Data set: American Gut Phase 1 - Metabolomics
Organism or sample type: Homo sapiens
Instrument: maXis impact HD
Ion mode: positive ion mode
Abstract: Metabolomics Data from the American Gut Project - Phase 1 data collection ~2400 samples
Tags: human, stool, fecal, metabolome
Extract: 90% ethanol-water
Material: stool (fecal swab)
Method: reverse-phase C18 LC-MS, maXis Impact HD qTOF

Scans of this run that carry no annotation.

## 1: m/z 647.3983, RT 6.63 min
mz | intensity %
----- | -----
647.3944 | 100
645.4323 | 4
228.2007 | 3
644.9993 | 3
447.2322 | 2
644.4153 | 2
283.2616 | 2
643.4548 | 2
229.2056 | 2
119.0829 | 2
644.3865 | 2
643.9065 | 2
405.2990 | 2
466.3427 | 2
504.2751 | 2
189.1600 | 2
221.1092 | 2
166.0909 | 2
175.1522 | 2
171.0613 | 2
459.7795 | 2
531.3161 | 2
121.1007 | 2
165.0927 | 2
372.8891 | 2
589.4359 | 2
285.2622 | 2
465.3197 | 2

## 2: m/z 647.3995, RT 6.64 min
mz | intensity %
----- | -----
647.3978 | 100
645.4457 | 3
89.0579 | 3
585.3921 | 3
525.3292 | 3
175.1472 | 3
644.4130 | 3
585.3607 | 3
571.3431 | 3
644.8602 | 3
645.0453 | 2
241.1417 | 2
477.2659 | 2
191.0861 | 2
526.4304 | 2
314.2492 | 2
375.2271 | 2
644.2739 | 2
334.8817 | 2
644.3760 | 2
163.0754 | 2
405.2729 | 2
640.9792 | 2
231.1746 | 2
285.2573 | 2
505.2798 | 2
406.3065 | 2
601.3315 | 2

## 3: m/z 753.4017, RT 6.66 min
mz | intensity %
----- | -----
753.4042 | 100
750.4683 | 24
693.3842 | 23
751.4175 | 21
749.4705 | 16
513.3260 | 14
751.4747 | 10
751.5238 | 8
633.3709 | 8
634.3743 | 8
691.4106 | 7
229.2009 | 6
692.3997 | 6
751.3077 | 6
547.3287 | 6
453.3032 | 6
295.0565 | 6
90.0619 | 5
135.1232 | 5
393.2658 | 5
498.8861 | 5
133.0898 | 5
177.1119 | 5
603.3926 | 5
396.2510 | 5
146.0895 | 5
514.3131 | 5
573.3377 | 5

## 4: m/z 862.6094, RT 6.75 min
mz | intensity %
----- | -----
255.2330 | 100
862.6121 | 37
133.0835 | 9
256.2346 | 8
89.0588 | 6
845.5831 | 4
257.2383 | 2
177.1056 | 2
115.0746 | 2
424.1578 | 2
786.8093 | 2
91.0649 | 2
103.0592 | 2
846.5792 | 2
254.2945 | 1
810.4294 | 1
121.0992 | 1
222.1365 | 1
255.0143 | 1
255.1847 | 1
175.0931 | 1
251.7368 | 1
283.2619 | 1
860.3781 | 1
211.1436 | 1
312.6749 | 1
203.1237 | 1
715.4666 | 1

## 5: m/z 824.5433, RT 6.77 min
mz | intensity %
----- | -----
824.5444 | 100
595.3273 | 3
820.5952 | 3
255.2295 | 3
89.0592 | 2
821.5841 | 2
256.2304 | 2
596.3466 | 1

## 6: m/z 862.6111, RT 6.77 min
mz | intensity %
----- | -----
255.2318 | 100
862.6104 | 40
256.2345 | 20
133.0860 | 10
283.2635 | 6
89.0567 | 6
177.1143 | 5
845.5725 | 2
859.5476 | 2
94.0730 | 2
733.1700 | 2
299.2549 | 2
82.9442 | 2
114.1486 | 2
257.2373 | 2
639.3535 | 2
780.5044 | 2
681.4977 | 2
254.7946 | 2
170.0850 | 2
87.0420 | 2
141.1068 | 2
622.0603 | 2
536.2889 | 1
656.4480 | 1
89.0938 | 1
147.0625 | 1
153.0019 | 1

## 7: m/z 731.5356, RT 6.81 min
mz | intensity %
----- | -----
255.2323 | 100
731.5349 | 30
256.2357 | 21
713.5046 | 8
133.0851 | 6
89.0584 | 5
714.5109 | 4
177.1110 | 3
257.2410 | 2
507.2755 | 2
387.3088 | 1
211.2077 | 1

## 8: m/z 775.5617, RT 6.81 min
mz | intensity %
----- | -----
255.2320 | 100
775.5626 | 19
256.2346 | 18
133.0844 | 10
89.0583 | 7
757.5289 | 5
551.3054 | 3
177.1115 | 2
758.5278 | 2
178.1203 | 2
713.5115 | 2
131.0680 | 2
326.1869 | 1
668.4173 | 1
190.1565 | 1
759.5349 | 1
409.7802 | 1
688.5209 | 1
446.6998 | 1
771.5082 | 1

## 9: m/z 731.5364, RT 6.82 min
mz | intensity %
----- | -----
255.2319 | 100
731.5341 | 20
256.2358 | 15
133.0854 | 7
713.5033 | 7
89.0581 | 4
714.5117 | 2
257.2425 | 2
507.2822 | 2
671.4032 | 2
177.1137 | 2
253.2166 | 1

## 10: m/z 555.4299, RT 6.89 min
mz | intensity %
----- | -----
255.2324 | 100
537.4000 | 20
256.2357 | 18
555.4332 | 7
538.4032 | 6
133.0861 | 3
89.0578 | 2
331.1731 | 2
257.2352 | 2
177.1117 | 2

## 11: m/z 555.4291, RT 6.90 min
mz | intensity %
----- | -----
255.2323 | 100
537.3978 | 19
256.2354 | 16
538.3983 | 6
555.4263 | 5
89.0586 | 4
177.1146 | 2
133.0839 | 2
257.2437 | 1
387.3096 | 1
331.1760 | 1
553.3405 | 1

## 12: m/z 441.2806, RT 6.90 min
mz | intensity %
----- | -----
441.2836 | 100
411.8332 | 4
438.4918 | 4
221.1917 | 3
254.0745 | 3
422.3542 | 3
199.1687 | 3
383.2758 | 3
163.1393 | 3
425.2800 | 2
215.0508 | 2
326.7920 | 2
437.9645 | 2
439.2252 | 2
369.2190 | 2
287.0450 | 2
297.1942 | 2
363.3143 | 2

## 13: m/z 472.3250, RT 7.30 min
mz | intensity %
----- | -----
472.3294 | 100
283.2632 | 78
469.3016 | 50
137.1323 | 31
108.0839 | 26
349.3127 | 24
89.0580 | 23
227.2244 | 22
166.0937 | 21
162.9052 | 19
95.0769 | 18
284.2644 | 17
174.0904 | 16
470.3224 | 16
321.0718 | 15
359.2678 | 15
420.2440 | 15
455.3249 | 13

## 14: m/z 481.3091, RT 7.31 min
mz | intensity %
----- | -----
481.3099 | 100
283.2632 | 63
89.0574 | 18
133.0859 | 9
284.2650 | 9
221.1378 | 4
177.1174 | 4
178.1222 | 3
175.0964 | 3
117.0660 | 2
177.0895 | 2
317.6599 | 2
318.2046 | 2
444.2873 | 2
97.0985 | 2
134.0851 | 2
151.1456 | 2
286.2562 | 2
277.1704 | 2
285.2783 | 2
298.1610 | 2
317.0938 | 2
150.9434 | 2
188.1009 | 2
232.1354 | 2
437.2395 | 2
199.1573 | 2
353.2126 | 2

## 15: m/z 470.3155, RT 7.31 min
mz | intensity %
----- | -----
283.2627 | 100
284.2615 | 42
470.3187 | 40
283.2326 | 26
339.8828 | 22
459.2761 | 22
279.2331 | 21
188.1055 | 19
468.4191 | 18
152.1476 | 16
227.1768 | 15
386.7303 | 14
109.0947 | 14
403.8143 | 14
449.8089 | 14
95.0862 | 13
98.0301 | 13
123.1157 | 13
421.2636 | 12
239.2392 | 11
412.1936 | 11
83.0067 | 10
167.0572 | 10
303.2014 | 9
298.2596 | 9
424.9914 | 9
468.3359 | 9
367.7043 | 8

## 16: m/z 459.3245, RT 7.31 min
mz | intensity %
----- | -----
283.2649 | 100
89.0566 | 16
284.2675 | 11
457.3486 | 8
90.0608 | 8
457.2185 | 7
203.1800 | 7
239.2399 | 6
305.2861 | 6
277.2142 | 5
291.2563 | 5
86.1041 | 5
310.1579 | 5
427.3674 | 5
221.2253 | 4
123.1145 | 4
140.1107 | 4
218.1860 | 4
241.2407 | 4
163.0148 | 3
284.1907 | 3
282.1272 | 3

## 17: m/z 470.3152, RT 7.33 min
mz | intensity %
----- | -----
283.2617 | 100
284.2617 | 14
467.3022 | 11
421.3646 | 10
284.8179 | 9
212.9499 | 8
467.5426 | 8
87.0467 | 8
251.3141 | 8
467.7970 | 7
233.1844 | 7
287.2794 | 7
367.8008 | 7
467.2455 | 6
132.9360 | 6
137.1280 | 6
319.7290 | 5
190.9024 | 5
265.2856 | 5
264.8596 | 5
293.1373 | 5
449.2030 | 5
333.1806 | 5
334.1981 | 4
415.3564 | 4
468.2510 | 4
423.2476 | 4
468.4247 | 4

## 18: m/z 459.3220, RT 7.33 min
mz | intensity %
----- | -----
283.2654 | 100
284.2668 | 32
133.0845 | 19
239.2364 | 18
89.0591 | 18
87.0417 | 10
457.3354 | 9
450.7522 | 9
117.0890 | 8
354.2114 | 8
457.2239 | 8
97.0996 | 8
448.3081 | 8
457.2769 | 8
146.1089 | 8
177.1058 | 7
214.0105 | 7
156.1031 | 7
265.1036 | 7
128.0865 | 6
446.1302 | 6

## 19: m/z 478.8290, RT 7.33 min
mz | intensity %
----- | -----
283.2629 | 100
255.2309 | 14
284.2774 | 14
87.0419 | 13
462.3033 | 11
210.9958 | 11
285.2755 | 11
311.3181 | 10
340.0260 | 10
89.0534 | 10
98.9822 | 10
124.0814 | 9
111.1144 | 8
292.2328 | 8
426.9628 | 8
111.0435 | 7
199.0937 | 6
470.8178 | 6
427.2160 | 6
436.3637 | 6
403.3194 | 6
353.2065 | 5
366.3017 | 5
475.9522 | 5

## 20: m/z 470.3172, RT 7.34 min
mz | intensity %
----- | -----
283.2649 | 100
284.2682 | 36
89.0584 | 19
239.2357 | 18
468.4455 | 10
465.2838 | 10
210.1135 | 8
239.1155 | 8
375.1765 | 8
470.3185 | 8
417.4060 | 6
468.3107 | 6
334.1864 | 6
367.6749 | 5
249.0175 | 5

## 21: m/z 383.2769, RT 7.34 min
mz | intensity %
----- | -----
383.2795 | 100
108.9828 | 11
132.8850 | 10
381.1266 | 8
98.9781 | 7
202.0496 | 6
323.1440 | 6
339.2846 | 5
381.2978 | 5
341.2008 | 5

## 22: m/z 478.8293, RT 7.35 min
mz | intensity %
----- | -----
283.2656 | 100
255.2341 | 51
162.1355 | 33
89.0590 | 30
284.2708 | 30
477.3256 | 28
227.1543 | 27
285.2000 | 25
98.9823 | 24
361.9207 | 24
414.2072 | 24
227.1999 | 22
177.1053 | 21
255.1863 | 21
99.0694 | 20
239.2198 | 18
297.1642 | 18
476.3019 | 18
112.0367 | 17
283.2298 | 16
81.0671 | 15
256.2340 | 13
376.1200 | 13

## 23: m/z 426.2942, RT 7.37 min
mz | intensity %
----- | -----
123.1146 | 100
283.2708 | 88
83.0874 | 73
147.1137 | 58
421.2491 | 58
422.2475 | 54
109.0983 | 52
280.1310 | 52
424.4872 | 52
89.0562 | 50
199.9333 | 48
98.9810 | 46
169.1032 | 44
406.3728 | 42
247.1498 | 35

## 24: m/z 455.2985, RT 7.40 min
mz | intensity %
----- | -----
455.2980 | 100
229.1940 | 5
98.9823 | 4
243.2113 | 3
290.0944 | 3
453.2789 | 3
319.0421 | 3
337.1218 | 3
408.8242 | 3
452.2934 | 3
439.3227 | 3
233.2274 | 3
437.3465 | 3
123.1178 | 3
163.1096 | 3
179.9479 | 3
211.0241 | 3

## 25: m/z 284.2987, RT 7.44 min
mz | intensity %
----- | -----
284.2953 | 100
282.2896 | 12
97.0618 | 10
259.8113 | 9
224.1764 | 9
242.2888 | 8
101.0604 | 8
213.8784 | 8
259.8951 | 8
242.2505 | 7
265.2529 | 7
282.2410 | 7
192.1877 | 7
195.1228 | 6
243.1227 | 5

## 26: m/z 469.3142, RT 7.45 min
mz | intensity %
----- | -----
469.3130 | 100
467.5372 | 4
466.5378 | 3
89.0585 | 2
398.1280 | 2
227.1992 | 2
467.0910 | 2
235.7976 | 2
414.7073 | 2
408.3830 | 2
221.1376 | 1
156.0915 | 1
324.2796 | 1
442.4250 | 1
161.1293 | 1
221.1889 | 1
309.2851 | 1
265.2505 | 1
345.2266 | 1
190.8978 | 1
231.0811 | 1
467.2821 | 1
149.0920 | 1
133.0882 | 1
139.0398 | 1
299.2744 | 1
242.2459 | 1
467.3990 | 1

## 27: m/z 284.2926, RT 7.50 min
mz | intensity %
----- | -----
284.2949 | 100
243.2525 | 27
83.0846 | 26
229.8481 | 21
242.2453 | 17
279.9001 | 16
143.1020 | 16
110.1029 | 13
243.8968 | 12
191.1745 | 11
243.2841 | 11
95.0813 | 9

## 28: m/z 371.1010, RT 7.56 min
mz | intensity %
----- | -----
355.0703 | 100
285.0088 | 50
267.0024 | 33
356.0710 | 28
281.0513 | 19
268.0013 | 15
286.0099 | 14
278.9765 | 13
268.9950 | 12
283.0305 | 11
133.0127 | 10
371.1057 | 9
91.0577 | 9
149.0447 | 7
299.0609 | 7
75.0422 | 7
357.0686 | 7
180.0054 | 6
287.0132 | 5
225.0405 | 5
227.8755 | 5
248.8786 | 5
354.9792 | 5
250.9552 | 4
178.9622 | 4
269.9770 | 4
279.9767 | 4
324.9875 | 4

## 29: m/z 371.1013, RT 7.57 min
mz | intensity %
----- | -----
355.0699 | 100
356.0716 | 43
266.9989 | 31
286.0110 | 23
285.0103 | 21
91.0578 | 17
299.0583 | 17
371.1025 | 16
281.0518 | 16
149.0439 | 15
268.9824 | 13
287.0111 | 12
357.0624 | 10
250.9686 | 10
266.0211 | 8
225.0422 | 7
133.0119 | 7
271.7589 | 6
193.2022 | 6
197.1566 | 5
223.9340 | 5
285.1435 | 5
293.1909 | 5
121.0986 | 5
348.8035 | 5
248.9890 | 4
300.0628 | 4
267.9973 | 4

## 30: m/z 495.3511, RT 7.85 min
mz | intensity %
----- | -----
311.2967 | 100
133.0848 | 23
312.2973 | 20
89.0584 | 17
177.1119 | 15
98.9814 | 7
134.0929 | 6
117.0895 | 6
267.2716 | 5
313.2956 | 5
87.0369 | 4
115.0804 | 4
155.0102 | 4
80.0522 | 3
493.2265 | 3
178.1065 | 3
221.1379 | 3
233.0670 | 3
277.2681 | 3
486.5310 | 3
191.1098 | 3
492.5263 | 3
243.1458 | 3
131.0680 | 3
362.2112 | 3
96.0866 | 2
184.0673 | 2
222.1375 | 2

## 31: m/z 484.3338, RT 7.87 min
mz | intensity %
----- | -----
311.2944 | 100
312.2995 | 24
267.2663 | 11
188.1064 | 7
83.0834 | 7
254.1460 | 7
81.0286 | 6
184.0425 | 6
480.2893 | 6
133.0863 | 6
351.1955 | 6
95.0872 | 5
126.9303 | 5
136.1183 | 5
123.1129 | 5
87.0410 | 5
96.0798 | 5
481.2377 | 5
257.2215 | 5
255.1602 | 4
175.1290 | 4
343.1315 | 4
357.1828 | 4
459.2618 | 4
268.2672 | 3
301.1063 | 3
333.1675 | 3
481.3503 | 3

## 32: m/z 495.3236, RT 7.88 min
mz | intensity %
----- | -----
495.3222 | 100
311.2982 | 46
133.0863 | 16
312.3001 | 15
98.9808 | 11
176.1098 | 8
395.3235 | 8
178.1142 | 7
173.0208 | 7
222.0309 | 7
398.2504 | 7
89.0580 | 6
435.2674 | 6
270.2984 | 6
90.0614 | 6
468.8387 | 6
116.9912 | 5
433.3416 | 5
358.2537 | 5
493.2201 | 4
493.4822 | 4
472.8365 | 4

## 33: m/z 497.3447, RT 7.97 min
mz | intensity %
----- | -----
497.3416 | 100
494.5689 | 40
495.5703 | 21
481.3187 | 7
495.3174 | 7
495.1209 | 6
98.9786 | 6
283.7818 | 6
133.0844 | 6
284.1717 | 5
431.7445 | 5
377.3379 | 5
135.1119 | 5
495.2781 | 5
207.2047 | 5
263.2036 | 5
231.0838 | 5
140.9633 | 4
440.8176 | 4
242.1541 | 4
494.3174 | 4
368.7901 | 4
495.4523 | 4
259.2371 | 4
327.0810 | 4
400.0883 | 4
437.3511 | 4
460.4598 | 4

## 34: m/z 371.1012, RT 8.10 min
mz | intensity %
----- | -----
355.0697 | 100
357.0670 | 32
356.0637 | 30
371.1023 | 27
285.0121 | 25
266.9951 | 22
287.0099 | 21
268.9745 | 15
265.0256 | 13
269.0038 | 12
286.0087 | 11
281.0500 | 11
269.9783 | 10
284.0265 | 10
282.0524 | 9
225.0463 | 9
358.7712 | 9
369.2628 | 9
223.0611 | 8
91.0545 | 8
149.0456 | 8
211.0045 | 8
303.0182 | 8
75.0396 | 7
164.8952 | 7
321.6947 | 7
368.4393 | 7
369.1755 | 7

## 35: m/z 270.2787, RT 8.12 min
mz | intensity %
----- | -----
270.2809 | 100
252.2078 | 6
151.1538 | 4
208.1671 | 4
81.0668 | 4

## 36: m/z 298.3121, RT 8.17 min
mz | intensity %
----- | -----
298.3134 | 100
283.1023 | 5
83.0866 | 4
256.2984 | 4
271.1614 | 4
159.1119 | 3
268.1305 | 3

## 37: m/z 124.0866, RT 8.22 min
mz | intensity %
----- | -----
124.0863 | 100
83.0632 | 10

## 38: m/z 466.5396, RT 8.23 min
mz | intensity %
----- | -----
89.0589 | 100
227.0442 | 67
133.0894 | 61
214.2518 | 61
432.8064 | 59
406.3322 | 57
268.9798 | 53
371.7966 | 51
464.3054 | 47
193.9649 | 45
224.0576 | 45
123.1158 | 41
198.2221 | 39
242.2772 | 39
430.0526 | 39
239.1357 | 37
256.2599 | 37
400.8069 | 37
336.3279 | 33
299.0692 | 31
317.1725 | 31

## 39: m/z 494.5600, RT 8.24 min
mz | intensity %
----- | -----
494.5638 | 100
98.9823 | 29
492.5477 | 11
155.0102 | 8
115.9579 | 8
110.1054 | 7
363.1780 | 7
177.1146 | 6
367.2575 | 6
432.3348 | 6
331.1337 | 5
433.3399 | 5
87.0454 | 5
311.8168 | 5
446.4362 | 5
437.2223 | 4
457.3366 | 4

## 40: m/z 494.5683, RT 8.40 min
mz | intensity %
----- | -----
494.5639 | 100
98.9823 | 20
151.1093 | 9
111.1184 | 7
155.0067 | 7
372.9099 | 7
268.7663 | 7
297.2657 | 7
242.2822 | 6
133.0810 | 5
135.1162 | 5
169.0472 | 5
257.0677 | 5
413.8206 | 5
283.1592 | 5
423.2954 | 5
256.1538 | 4

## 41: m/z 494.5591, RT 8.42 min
mz | intensity %
----- | -----
494.5624 | 100
492.5558 | 16
283.2637 | 11
269.2991 | 10
453.6881 | 9
375.7658 | 8
451.7717 | 8
177.1143 | 8
467.8263 | 8
117.0903 | 8
293.2143 | 8
149.1305 | 7
133.0843 | 7
435.3618 | 7
213.2107 | 6
267.1690 | 6
456.2016 | 6
434.3290 | 6
211.8859 | 5
439.8394 | 5
491.1900 | 5

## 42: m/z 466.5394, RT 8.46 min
mz | intensity %
----- | -----
466.5379 | 100
410.3240 | 14
284.1382 | 10
463.3937 | 9
310.3204 | 8
350.6975 | 8
220.8934 | 8
464.4358 | 7
283.1743 | 7
357.0857 | 7
223.0630 | 6
267.7855 | 6
422.9174 | 6
243.2545 | 6
432.3686 | 6

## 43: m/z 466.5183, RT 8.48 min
mz | intensity %
----- | -----
133.0867 | 100
289.1646 | 89
175.1331 | 87
155.0117 | 74
228.0229 | 71
98.9833 | 66
179.0891 | 63
201.0523 | 61
345.2342 | 61
117.0529 | 58
464.3141 | 55
229.0593 | 53
449.3620 | 53
209.1907 | 50
247.1665 | 50
456.1696 | 50
464.2816 | 42

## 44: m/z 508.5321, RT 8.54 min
mz | intensity %
----- | -----
87.0447 | 100
506.5715 | 75
200.0879 | 71
175.1377 | 68
505.3896 | 61
106.0166 | 59
157.1252 | 58
256.2691 | 54
399.9503 | 53
449.2387 | 51
451.7234 | 51
177.1087 | 47
265.2515 | 46
283.2657 | 44
397.9114 | 44
325.0335 | 42
284.2740 | 41
368.7168 | 41
99.1181 | 39
117.0858 | 39
215.7589 | 37
297.0975 | 36
183.2132 | 34
127.0390 | 31
292.2167 | 31
473.4400 | 31
492.4747 | 29
506.2592 | 29

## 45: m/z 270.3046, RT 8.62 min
mz | intensity %
----- | -----
267.2729 | 100
85.0995 | 97
95.0817 | 83
254.9987 | 83
172.0391 | 66

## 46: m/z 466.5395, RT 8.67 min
mz | intensity %
----- | -----
372.1127 | 100
117.0895 | 97
283.1849 | 92
373.1003 | 82
99.0796 | 72
355.0683 | 69
270.2701 | 62
464.3421 | 59
257.1306 | 56
133.0788 | 54
227.2009 | 54
242.2759 | 54
98.9814 | 46
225.0335 | 44
250.0167 | 44
404.7871 | 44
464.9859 | 41

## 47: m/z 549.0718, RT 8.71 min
mz | intensity %
----- | -----
117.0908 | 100
175.1319 | 92
233.1711 | 34
108.0856 | 22
99.0818 | 20
146.1100 | 20
291.2191 | 16
349.2607 | 12
87.0417 | 12
529.5132 | 9
234.1839 | 9
491.2783 | 9
546.4414 | 8
547.0160 | 8
547.3198 | 7
101.1009 | 7
183.1305 | 7
206.1414 | 7
292.2184 | 7
82.0703 | 7
99.0022 | 7
166.1246 | 6
121.1031 | 6
135.0992 | 6
137.1035 | 6
176.1379 | 6
183.1817 | 6
325.1819 | 5

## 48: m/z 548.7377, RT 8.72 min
mz | intensity %
----- | -----
117.0899 | 100
175.1334 | 71
233.1758 | 37
146.1119 | 27
99.0797 | 26
115.0766 | 14
137.1068 | 12
204.1539 | 12
176.1311 | 12
118.0928 | 9
425.3048 | 8
545.3652 | 7
166.1355 | 7
227.1981 | 7
87.0425 | 7
101.0935 | 7
349.2550 | 6
199.8348 | 5
234.1810 | 5
281.2908 | 5
179.1299 | 4
235.1613 | 4
282.2744 | 4
409.0605 | 4
291.1992 | 4
221.1471 | 4
309.2169 | 4
409.7809 | 4

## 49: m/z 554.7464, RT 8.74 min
mz | intensity %
----- | -----
117.0896 | 100
175.1374 | 45
233.1751 | 33
81.0286 | 23
99.0795 | 21
176.1383 | 16
186.1223 | 15
244.1651 | 15
87.0422 | 14
292.2203 | 14
287.1822 | 14
504.3274 | 13
201.8091 | 12
552.5283 | 11
447.2876 | 11
215.1441 | 10
233.1990 | 10
90.9738 | 10
273.1838 | 10
271.2024 | 9
551.5169 | 9
157.1206 | 8
231.1562 | 8
302.2057 | 8
331.2981 | 8
539.3792 | 8
115.0744 | 8
353.0507 | 8

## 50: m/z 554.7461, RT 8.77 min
mz | intensity %
----- | -----
117.0899 | 100
81.0307 | 66
215.1462 | 50
175.1317 | 29
233.1750 | 29
302.2061 | 27
186.1276 | 23
291.2130 | 17
99.0752 | 14
394.0881 | 14
221.8017 | 13
115.0736 | 13
157.1030 | 13
282.2801 | 13
227.2076 | 11
331.2211 | 10
189.0548 | 10
389.2603 | 10
137.1067 | 10
311.2925 | 9
545.3534 | 9
115.9636 | 9
140.1068 | 9
535.5118 | 9
108.0748 | 9
135.1253 | 8
176.1337 | 8
302.2861 | 8

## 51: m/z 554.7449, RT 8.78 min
mz | intensity %
----- | -----
117.0904 | 100
175.1320 | 98
233.1747 | 66
81.0292 | 53
186.1242 | 45
215.1482 | 45
551.6133 | 17
331.2329 | 14
291.2126 | 12
447.3063 | 11
101.0945 | 11
118.0900 | 11
176.1354 | 11
349.2499 | 11
115.0749 | 11
234.8328 | 9
429.2773 | 9
292.2286 | 9
307.3024 | 9
552.3265 | 9
321.2403 | 8
517.1921 | 8
191.1320 | 8
371.2478 | 8
99.0597 | 8
137.1106 | 8
108.0742 | 7
157.1056 | 7
